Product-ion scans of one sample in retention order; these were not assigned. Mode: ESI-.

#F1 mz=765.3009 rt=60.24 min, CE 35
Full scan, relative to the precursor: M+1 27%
- Big peaks, > 25 %: 507.3406
- Mid-size peaks, 5–25 %: 378.2055 489.2150 506.7227 747.3223
- Small peaks, ≤ 5 %: 455.2020 473.3079

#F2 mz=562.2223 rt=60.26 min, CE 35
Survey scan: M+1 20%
- Big peaks, > 25 %: 254.1973 272.1909 484.3240 518.2695 544.2574
- Mid-size peaks, 5–25 %: 179.0401 210.1854 269.1172 289.2156 365.3612 433.3801 440.4082 500.2966 510.3671

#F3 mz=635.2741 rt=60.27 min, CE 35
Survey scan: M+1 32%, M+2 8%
- Big peaks, > 25 %: 377.1693
- Mid-size peaks, 5–25 %: 343.2003 359.1895

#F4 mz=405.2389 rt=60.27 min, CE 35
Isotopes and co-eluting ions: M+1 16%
- Big peaks, > 25 %: 145.0126 359.3139 387.1876
- Mid-size peaks, 5–25 %: 126.9136 127.9847 388.3919
- Small peaks, ≤ 5 %: 343.4241

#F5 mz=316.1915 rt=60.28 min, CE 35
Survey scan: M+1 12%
- Big peaks, > 25 %: 219.1268 233.1868
- Mid-size peaks, 5–25 %: 221.2138

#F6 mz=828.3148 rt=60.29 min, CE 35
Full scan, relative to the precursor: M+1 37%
- Big peaks, > 25 %: 538.1763 810.4370
- Mid-size peaks, 5–25 %: 470.0920 486.2374 520.1956 681.3315 699.4803 741.4740 766.4507 783.6707 784.3618 795.4760 796.4403 809.7458

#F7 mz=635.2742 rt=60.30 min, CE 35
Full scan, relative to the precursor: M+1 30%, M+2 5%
- Big peaks, > 25 %: 377.2648
- Mid-size peaks, 5–25 %: 325.1198 343.1447 359.1868

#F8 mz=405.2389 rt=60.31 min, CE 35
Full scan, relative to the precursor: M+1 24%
- Big peaks, > 25 %: 145.0974 359.1382 387.2783
- Mid-size peaks, 5–25 %: 127.0068 359.7752 361.0746
- Small peaks, ≤ 5 %: 128.0313 329.1154

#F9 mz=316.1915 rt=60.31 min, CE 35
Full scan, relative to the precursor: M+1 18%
- Big peaks, > 25 %: 219.1313 233.1812
- Mid-size peaks, 5–25 %: 221.2472

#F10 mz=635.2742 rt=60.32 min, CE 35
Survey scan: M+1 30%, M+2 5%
- Big peaks, > 25 %: 377.2018 378.2840
- Mid-size peaks, 5–25 %: 325.2248 343.2358 344.1964 360.2489 506.9567 592.3426 618.3996
- Small peaks, ≤ 5 %: 231.2705 326.2763

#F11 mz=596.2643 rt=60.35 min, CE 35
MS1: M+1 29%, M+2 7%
- Big peaks, > 25 %: 254.1326 272.1798 578.2963
- Mid-size peaks, 5–25 %: 179.0224 210.0895 288.2387 306.2092 323.3630 435.2006 536.3509 552.4029 564.3638
- Small peaks, ≤ 5 %: 335.3508 577.3470

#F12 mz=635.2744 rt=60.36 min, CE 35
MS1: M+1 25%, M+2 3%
- Big peaks, > 25 %: 377.1718 378.1714
- Mid-size peaks, 5–25 %: 213.8672 325.2889 343.2085 344.2464 359.1603 360.0716 507.2178 618.3812

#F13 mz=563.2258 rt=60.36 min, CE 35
- Big peaks, > 25 %: 269.1075 272.1585
- Mid-size peaks, 5–25 %: 254.0583 255.1825 273.1912 431.3151 484.2674 485.2687 519.2303 527.2328 544.3761 545.2707
- Small peaks, ≤ 5 %: 443.1374 518.3913

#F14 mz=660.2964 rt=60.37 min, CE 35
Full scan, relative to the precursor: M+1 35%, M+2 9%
- Big peaks, > 25 %: 272.1966 387.3092
- Mid-size peaks, 5–25 %: 254.2086 537.3491
- Small peaks, ≤ 5 %: 306.3016 524.5108 628.5279 642.2333

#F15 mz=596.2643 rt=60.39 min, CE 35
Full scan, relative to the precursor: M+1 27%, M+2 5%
- Big peaks, > 25 %: 254.0387 272.1903 323.2781 564.3463
- Mid-size peaks, 5–25 %: 179.0901 210.1707 291.1433 306.2480 321.1407 322.1789 401.1351 552.1713 577.7145 578.4213

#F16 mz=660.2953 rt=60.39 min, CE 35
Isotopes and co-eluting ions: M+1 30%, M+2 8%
- Big peaks, > 25 %: 272.1230 387.2800
- Mid-size peaks, 5–25 %: 254.1266 306.1498 537.3438 628.4608 641.9610

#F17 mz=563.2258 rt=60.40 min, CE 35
- Big peaks, > 25 %: 269.0644
- Mid-size peaks, 5–25 %: 254.0843 271.9871 273.0815 431.1793 443.2144 485.3572 519.3749 545.1956
- Small peaks, ≤ 5 %: 255.1562

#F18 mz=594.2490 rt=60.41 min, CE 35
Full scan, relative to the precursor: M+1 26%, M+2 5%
- Big peaks, > 25 %: 272.1619 321.1891
- Mid-size peaks, 5–25 %: 235.1987 254.1272 576.1872
- Small peaks, ≤ 5 %: 289.1682

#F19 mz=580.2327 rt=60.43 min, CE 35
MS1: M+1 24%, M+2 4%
- Big peaks, > 25 %: 306.1004
- Mid-size peaks, 5–25 %: 254.1207 272.1315 307.1759 484.2741 536.1840 562.1652
- Small peaks, ≤ 5 %: 209.9936

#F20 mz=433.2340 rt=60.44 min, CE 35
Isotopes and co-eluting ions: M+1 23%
- Big peaks, > 25 %: 270.2268 296.2116 339.2429 415.3905
- Mid-size peaks, 5–25 %: 254.2518 280.2305 281.3026 284.9874 356.2288 363.3073 371.4052 397.3284
- Small peaks, ≤ 5 %: 357.2965 389.1998

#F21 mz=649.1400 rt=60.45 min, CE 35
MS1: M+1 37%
- Big peaks, > 25 %: 605.2664
- Mid-size peaks, 5–25 %: 272.1921 420.3887 445.1636 481.4922 603.0748 613.4866 631.4336
- Small peaks, ≤ 5 %: 273.2440 412.6602 447.4556

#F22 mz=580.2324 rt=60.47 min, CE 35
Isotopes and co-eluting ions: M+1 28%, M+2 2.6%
- Big peaks, > 25 %: 306.1623
- Mid-size peaks, 5–25 %: 254.2014 272.1179 484.3801 536.2001
- Small peaks, ≤ 5 %: 517.8796

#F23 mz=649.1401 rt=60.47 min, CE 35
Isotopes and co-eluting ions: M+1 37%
- Big peaks, > 25 %: 605.1994
- Mid-size peaks, 5–25 %: 311.2483 613.3198 617.4477 627.2726
- Small peaks, ≤ 5 %: 417.1970 503.3927 520.3221 603.4123

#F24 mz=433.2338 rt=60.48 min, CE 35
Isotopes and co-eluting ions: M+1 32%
- Big peaks, > 25 %: 270.1964 296.3245 339.3246 415.3794
- Mid-size peaks, 5–25 %: 254.2077 280.2437 281.2899 285.1319 356.4094 363.2318 371.3493 397.2932
- Small peaks, ≤ 5 %: 387.1491 389.3568

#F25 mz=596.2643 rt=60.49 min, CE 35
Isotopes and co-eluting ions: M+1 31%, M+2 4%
- Big peaks, > 25 %: 254.1763 272.1887 273.0383 323.3618 565.3750
- Mid-size peaks, 5–25 %: 253.2836 255.2202 306.2000 307.2328 499.1722 535.9960 552.8719 578.2738 579.2878

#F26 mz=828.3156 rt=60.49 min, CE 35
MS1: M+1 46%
- Big peaks, > 25 %: 538.2874 795.2505 796.2557 810.3507
- Mid-size peaks, 5–25 %: 375.1594 452.2567 504.2638 520.2017 699.3359 766.3315 783.5468 784.4467 792.4155 809.3089

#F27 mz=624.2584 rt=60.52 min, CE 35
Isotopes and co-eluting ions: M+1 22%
- Big peaks, > 25 %: 306.1893
- Mid-size peaks, 5–25 %: 253.9891 288.1217 606.3152
- Small peaks, ≤ 5 %: 272.2674 605.2057

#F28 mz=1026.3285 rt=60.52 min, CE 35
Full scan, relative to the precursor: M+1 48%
- Big peaks, > 25 %: 768.3393
- Mid-size peaks, 5–25 %: 734.2371 750.2373 982.4487 1008.3904

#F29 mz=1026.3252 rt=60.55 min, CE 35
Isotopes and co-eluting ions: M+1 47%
- Big peaks, > 25 %: 768.2466
- Mid-size peaks, 5–25 %: 734.3350 750.2672 982.4103 1008.3092

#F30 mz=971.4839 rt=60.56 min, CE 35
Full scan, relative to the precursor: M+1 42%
- Big peaks, > 25 %: 439.5016 469.5217 539.4410 629.4742 747.5029
- Mid-size peaks, 5–25 %: 453.4139 471.4348 585.5020 611.4664 712.2875 713.1641 809.6445 909.7381 953.5106

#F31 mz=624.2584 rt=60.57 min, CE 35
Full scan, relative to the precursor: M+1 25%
- Big peaks, > 25 %: 306.0731
- Mid-size peaks, 5–25 %: 254.1439 272.1340 288.0443
- Small peaks, ≤ 5 %: 528.2471

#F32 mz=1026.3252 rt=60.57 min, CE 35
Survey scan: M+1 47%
- Big peaks, > 25 %: 768.2731 769.3276
- Mid-size peaks, 5–25 %: 639.2412 734.3450 750.2697 751.2378 982.4645 983.4827 1008.5024 1009.4792
- Small peaks, ≤ 5 %: 716.2500

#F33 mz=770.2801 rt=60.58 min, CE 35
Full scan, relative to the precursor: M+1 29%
- Big peaks, > 25 %: 518.2639 550.2703 726.2477 752.3192
- Mid-size peaks, 5–25 %: 306.1487 447.2050 463.2770 516.5445 593.8300 690.3203 708.0349 708.7086 738.3464 751.4203

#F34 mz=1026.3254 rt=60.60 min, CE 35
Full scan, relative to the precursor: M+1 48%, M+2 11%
- Big peaks, > 25 %: 768.2751 769.3205
- Mid-size peaks, 5–25 %: 750.2205 751.2912 982.3180 983.3876 1008.3140 1009.3676
- Small peaks, ≤ 5 %: 639.1958 734.2372

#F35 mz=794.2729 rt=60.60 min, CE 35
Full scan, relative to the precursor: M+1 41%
- Big peaks, > 25 %: 452.2323 470.3159 486.3864 504.2485 750.3712 776.3182
- Mid-size peaks, 5–25 %: 288.1744 323.1893 341.2408 375.2916 407.2040 408.3102 442.2520 716.4761

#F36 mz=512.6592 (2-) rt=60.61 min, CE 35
- Big peaks, > 25 %: 383.7106 490.9602
- Mid-size peaks, 5–25 %: 357.7430 366.6419 431.4321 435.8080 468.3349 470.9390 479.8548 481.2458 494.7592 495.5522 605.4259 831.2393

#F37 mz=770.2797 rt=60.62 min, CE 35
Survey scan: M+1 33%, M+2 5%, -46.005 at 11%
- Big peaks, > 25 %: 550.3265 726.2288
- Mid-size peaks, 5–25 %: 306.1721 463.5443 518.3282 549.7239 594.1364 630.2890 690.2833 708.2846 752.2757
- Small peaks, ≤ 5 %: 626.4645 661.8099 694.1900

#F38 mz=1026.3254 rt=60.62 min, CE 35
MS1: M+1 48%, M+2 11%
- Big peaks, > 25 %: 768.2092 769.2521 770.2865
- Mid-size peaks, 5–25 %: 735.2203 736.2949 751.2770 752.2463 983.4541 984.4371 1009.2573 1010.3878
- Small peaks, ≤ 5 %: 750.2489

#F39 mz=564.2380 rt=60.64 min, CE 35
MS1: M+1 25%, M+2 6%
- Big peaks, > 25 %: 254.1936 269.1689 270.2314 272.1198 291.1973 306.1288
- Mid-size peaks, 5–25 %: 179.1379 210.1384 352.1319 432.2631 435.2086 486.1584 520.4828 546.1444

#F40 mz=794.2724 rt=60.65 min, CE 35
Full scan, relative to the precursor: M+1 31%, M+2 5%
- Big peaks, > 25 %: 452.2865 486.2793 504.1822 750.3151 776.2846
- Mid-size peaks, 5–25 %: 323.2323 383.2375 442.1996 470.2640 484.2412 665.3340 716.4022 732.2143 758.4036

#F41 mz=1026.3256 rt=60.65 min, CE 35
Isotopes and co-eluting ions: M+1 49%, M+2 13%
- Big peaks, > 25 %: 768.2810 769.3181 770.3087
- Mid-size peaks, 5–25 %: 735.2255 736.3202 751.3831 752.3253 983.4060 984.4336 1009.3250 1010.3113
- Small peaks, ≤ 5 %: 641.3152 750.3590 966.5317

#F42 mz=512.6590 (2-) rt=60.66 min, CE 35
- Big peaks, > 25 %: 383.7335 470.8069 480.0689 490.7359 503.7943
- Mid-size peaks, 5–25 %: 350.7169 366.6757 457.7374 476.3056 480.9309 487.0211 495.4041 897.4072 898.0840

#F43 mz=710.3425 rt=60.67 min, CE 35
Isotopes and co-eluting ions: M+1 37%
- Big peaks, > 25 %: 271.1957 306.1898 542.3110 580.3395 581.2334 620.1495 664.0487 666.3419 692.3451
- Mid-size peaks, 5–25 %: 291.2195 548.1181 647.6617 694.8649 700.7493

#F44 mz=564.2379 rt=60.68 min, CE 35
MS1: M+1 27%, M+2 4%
- Big peaks, > 25 %: 254.1737 269.0118 270.1451 272.1407 291.1510 306.1387 520.2165 546.1968
- Mid-size peaks, 5–25 %: 179.0337 210.0972 420.2023 432.2178 435.3480 486.2888

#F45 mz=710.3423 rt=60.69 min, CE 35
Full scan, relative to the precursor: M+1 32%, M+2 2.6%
- Big peaks, > 25 %: 306.0231 368.4373 431.3588 647.6661 691.5283 692.4518
- Mid-size peaks, 5–25 %: 378.2928 430.4172 452.4268 516.3873 536.5189 541.0651 542.2584 563.4561

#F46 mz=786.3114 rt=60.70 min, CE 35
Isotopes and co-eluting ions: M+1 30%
- Big peaks, > 25 %: 306.2043 636.3614
- Mid-size peaks, 5–25 %: 315.2614 560.4379 754.1955
- Small peaks, ≤ 5 %: 287.9588 604.2653

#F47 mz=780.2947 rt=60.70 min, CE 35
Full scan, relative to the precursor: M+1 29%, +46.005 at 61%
- Big peaks, > 25 %: 375.2104 486.2949 504.2604 762.3206
- Mid-size peaks, 5–25 %: 254.1122 288.1139 306.0727 452.2706 522.4078 651.4081 684.3891 728.3483 736.4155 746.3724

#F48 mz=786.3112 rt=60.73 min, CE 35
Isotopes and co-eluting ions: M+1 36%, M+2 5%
- Big peaks, > 25 %: 306.0831 636.3337 754.1971
- Mid-size peaks, 5–25 %: 254.1382 287.8984 315.1874 560.3568

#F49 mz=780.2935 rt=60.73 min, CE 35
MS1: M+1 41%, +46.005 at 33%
- Big peaks, > 25 %: 375.2322 486.2003 504.3420 651.3631 762.3530
- Mid-size peaks, 5–25 %: 254.2130 288.1848 323.2501 434.2292 452.2675 470.3729 684.4886 728.4493 736.2701

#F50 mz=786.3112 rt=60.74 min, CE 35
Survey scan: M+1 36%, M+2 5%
- Big peaks, > 25 %: 306.1281 307.1774 636.2879 637.3708
- Mid-size peaks, 5–25 %: 254.0363 288.1238 315.2739 316.1477 560.4025 561.3802 605.4715 723.0634 754.1979 755.1723

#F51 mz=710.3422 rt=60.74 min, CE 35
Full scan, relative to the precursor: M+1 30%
- Big peaks, > 25 %: 306.2436 381.0576 417.0019 452.4174 481.6819 571.2839 613.4988 623.4894 625.3789 651.3021 666.7421 667.6018 688.6160 693.3898

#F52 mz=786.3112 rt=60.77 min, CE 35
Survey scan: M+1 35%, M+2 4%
- Big peaks, > 25 %: 306.1310 636.1797 637.3339
- Mid-size peaks, 5–25 %: 254.1141 272.1427 307.1879 315.2136 316.3307 560.4630 561.2927 754.5715 755.2565

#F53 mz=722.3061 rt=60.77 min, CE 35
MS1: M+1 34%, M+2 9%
- Big peaks, > 25 %: 306.0856 449.2341 678.3022 704.1898
- Mid-size peaks, 5–25 %: 378.2076 447.3919 465.2430 593.4026 641.6084 657.1096 659.5438 682.2643 689.4100 690.0956

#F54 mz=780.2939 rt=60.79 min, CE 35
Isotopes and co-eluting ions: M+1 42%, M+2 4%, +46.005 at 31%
- Big peaks, > 25 %: 375.1113 486.1735 487.2477 504.2650 505.2145 729.0692 747.4046 762.3779 763.4177
- Mid-size peaks, 5–25 %: 288.0971 376.2213 453.3799 652.3705 737.3834

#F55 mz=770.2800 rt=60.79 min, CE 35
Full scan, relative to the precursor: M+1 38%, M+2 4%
- Big peaks, > 25 %: 519.3027 727.2589
- Mid-size peaks, 5–25 %: 484.3804 550.7469 551.4814 595.0913 649.2308 655.6901 673.2405 691.3865 695.2707 709.0071 752.7110 753.5182

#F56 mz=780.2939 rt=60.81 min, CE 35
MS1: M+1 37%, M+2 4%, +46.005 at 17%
- Big peaks, > 25 %: 375.1525 452.2333 486.3036 504.2733 505.2602 652.4854 762.3442 763.3554
- Mid-size peaks, 5–25 %: 323.2774 442.2994 487.3168 651.3439 728.4330 736.4519

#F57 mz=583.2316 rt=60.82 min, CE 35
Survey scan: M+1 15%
- Big peaks, > 25 %: 253.0713
- Mid-size peaks, 5–25 %: 224.9916 271.0788 306.0085 539.2847 565.3425

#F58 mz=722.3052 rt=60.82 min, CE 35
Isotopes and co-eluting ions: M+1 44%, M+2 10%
- Big peaks, > 25 %: 255.2891 306.2390 449.1402 482.0941 483.5589 545.5696 593.2510 678.6176 704.3403
- Mid-size peaks, 5–25 %: 272.1868 392.3668 447.3263 644.4351 695.4628

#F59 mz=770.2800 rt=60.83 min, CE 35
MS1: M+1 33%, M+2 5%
- Big peaks, > 25 %: 519.2418 550.3311 551.2818 709.1259 727.0204 727.6555 739.1701 753.1342
- Mid-size peaks, 5–25 %: 306.2128 307.3097 581.4628 594.3654 665.2393 741.3440

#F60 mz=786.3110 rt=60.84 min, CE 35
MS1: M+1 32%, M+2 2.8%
- Big peaks, > 25 %: 306.2027 307.2505 308.2020 638.2175
- Mid-size peaks, 5–25 %: 254.2106 272.1089 315.1750 561.2005 562.5499 612.1101 636.2447 637.2300 744.4586 756.1970

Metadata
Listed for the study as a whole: Petroselinum crispum, blank sample
Instrument: LTQ-FT (Thermo Fisher Scientific)
Sample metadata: cultivar: Paramount; treatment: cultivation shelf grown; organism: Petroselinum crispum; tissue: root
Data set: LC-MS analysis of parsley
